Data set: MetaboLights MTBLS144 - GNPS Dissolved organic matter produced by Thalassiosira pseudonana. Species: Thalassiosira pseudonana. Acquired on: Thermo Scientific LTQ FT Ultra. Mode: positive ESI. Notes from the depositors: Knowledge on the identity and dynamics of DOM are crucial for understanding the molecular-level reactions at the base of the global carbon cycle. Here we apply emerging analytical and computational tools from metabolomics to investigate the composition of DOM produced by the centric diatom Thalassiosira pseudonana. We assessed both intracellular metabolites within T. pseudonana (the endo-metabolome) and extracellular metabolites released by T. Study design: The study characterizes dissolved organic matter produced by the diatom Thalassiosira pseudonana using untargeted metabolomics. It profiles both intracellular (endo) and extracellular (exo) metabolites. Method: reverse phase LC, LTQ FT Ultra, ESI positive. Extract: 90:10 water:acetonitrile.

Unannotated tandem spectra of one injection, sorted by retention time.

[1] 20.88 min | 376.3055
# 30-100%
151.109	341.211
# 10-30%
133.062
# 0-10%
135.100	191.094	209.229	297.138

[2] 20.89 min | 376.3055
# 30-100%
151.087	341.152
# 10-30%
133.084
# 0-10%
135.141	190.981	209.233	253.137	297.133

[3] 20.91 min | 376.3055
# 30-100%
151.112	341.176
# 10-30%
133.085	191.034
# 0-10%
135.093	253.179	297.164

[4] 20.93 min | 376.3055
# 30-100%
151.038	341.192
# 10-30%
133.116
# 0-10%
135.155	191.044	230.864	253.136	297.105

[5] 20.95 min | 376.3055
# 30-100%
151.046	341.122
# 10-30%
133.080	191.073	297.084
# 0-10%
135.144	230.830	253.218

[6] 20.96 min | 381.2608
# 30-100%
171.072
# 10-30%
173.049	319.147	321.194
# 0-10%
127.041	129.026	171.999

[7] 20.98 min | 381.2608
# 30-100%
171.051
# 10-30%
127.148	173.032	319.221	321.181
# 0-10%
129.034	172.134	277.166	320.243	322.146

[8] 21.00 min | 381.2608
# 30-100%
171.084	321.233
# 10-30%
127.081	129.079	173.085	277.144	319.217	381.265
# 0-10%
172.104	320.148	322.146

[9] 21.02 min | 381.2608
# 30-100%
171.043	319.225	321.228
# 10-30%
127.053	129.027	173.057	277.236
# 0-10%
172.167	320.137	322.179

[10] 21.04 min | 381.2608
# 30-100%
171.060	319.148	321.160
# 10-30%
127.036	129.023	277.239
# 0-10%
172.032	173.021	275.145	320.344	322.144

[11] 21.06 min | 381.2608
# 30-100%
171.042	321.197
# 10-30%
127.054	129.031	173.025	277.260	319.179
# 0-10%
171.985	275.202	320.245	322.274	339.935

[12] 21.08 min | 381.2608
# 30-100%
171.077
# 10-30%
127.024	129.039	173.094	319.211	321.277
# 0-10%
172.020	277.250	320.131	322.304	335.018	339.731

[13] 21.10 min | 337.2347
# 30-100%
127.026	275.223	277.235	294.950	295.826	337.231
# 10-30%
129.115	276.150	291.021
# 0-10%
128.056	256.219	278.096	289.935	296.937

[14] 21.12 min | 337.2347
# 30-100%
127.063	275.182	277.198	295.811
# 10-30%
129.090	290.820	294.807
# 0-10%
276.181	278.316	296.765

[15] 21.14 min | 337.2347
# 30-100%
126.981	275.114	277.188	295.809
# 10-30%
128.968	295.007	296.781
# 0-10%
128.110	256.277	276.036	278.147	290.853

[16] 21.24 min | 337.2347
# 30-100%
127.074	275.134	277.193	295.852
# 10-30%
129.119	276.297	278.056	294.883
# 0-10%
256.302	289.853	290.920	291.967	296.722	297.258

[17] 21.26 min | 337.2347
# 30-100%
126.999	277.185	295.772
# 10-30%
129.047	275.213	290.935	294.952
# 0-10%
276.230	278.240	296.811

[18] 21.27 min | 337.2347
# 30-100%
127.035	275.114	277.177	295.772
# 10-30%
290.925	294.813
# 0-10%
129.063	256.198	276.245	278.087	279.336	290.118	291.974	296.762

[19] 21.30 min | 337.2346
# 30-100%
127.037	275.161	295.743
# 10-30%
129.008	277.070	290.992	294.825
# 0-10%
256.249	276.225	278.209	281.334	289.880	296.732

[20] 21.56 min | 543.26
# 30-100%
303.019	509.194
# 10-30%
304.055	361.982	402.253	427.176	444.112	510.216
# 0-10%
301.064	320.941	428.097	475.277

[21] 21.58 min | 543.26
# 30-100%
303.006	509.199
# 10-30%
304.108	320.968	427.221	444.144	510.227
# 0-10%
301.019	362.024	402.213	428.163

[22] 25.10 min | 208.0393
# 30-100%
127.123	165.970	166.915
# 10-30%
160.971
# 0-10%
149.125	158.013	163.169	168.032	175.061	179.115

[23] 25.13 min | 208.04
# 30-100%
127.120	165.921	166.949
# 0-10%
131.165	133.158	151.136	160.957	162.139	163.036	165.102

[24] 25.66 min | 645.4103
# 30-100%
271.080	303.175	587.562	598.210	599.112	599.938
# 10-30%
405.339	417.252	518.304	546.593	575.372	577.767	580.431	617.451

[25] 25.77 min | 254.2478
# 30-100%
219.157
# 10-30%
123.164	135.140	149.166	163.127
# 0-10%
81.105	97.039	109.108	111.091	121.095	137.118	139.122	177.226	220.180

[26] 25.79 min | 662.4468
# 30-100%
247.174	291.217	615.091	616.779	617.355
# 10-30%
205.172	299.275	299.902	491.109	551.130	606.787	607.388	616.104	622.400

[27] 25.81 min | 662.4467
# 30-100%
291.234	335.122	491.294	607.427	617.209
# 10-30%
217.083	234.955	247.225	447.212	614.959	616.169	618.343	620.166	626.950

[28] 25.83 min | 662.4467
# 30-100%
247.238	291.207	317.200	335.021	396.971	551.435	614.916	616.745	617.298	617.854
# 10-30%
255.038	491.164	573.052	633.999

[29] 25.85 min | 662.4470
# 30-100%
291.235	491.037	614.923	617.278
# 10-30%
292.181	319.351	335.238	395.063	509.837	513.489	568.093	587.977	607.523	618.308

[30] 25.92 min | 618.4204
# 30-100%
247.273	291.134	447.229	572.901	573.436
# 10-30%
279.056	317.024	318.951	335.107	341.087	359.225	378.967	529.292	574.301
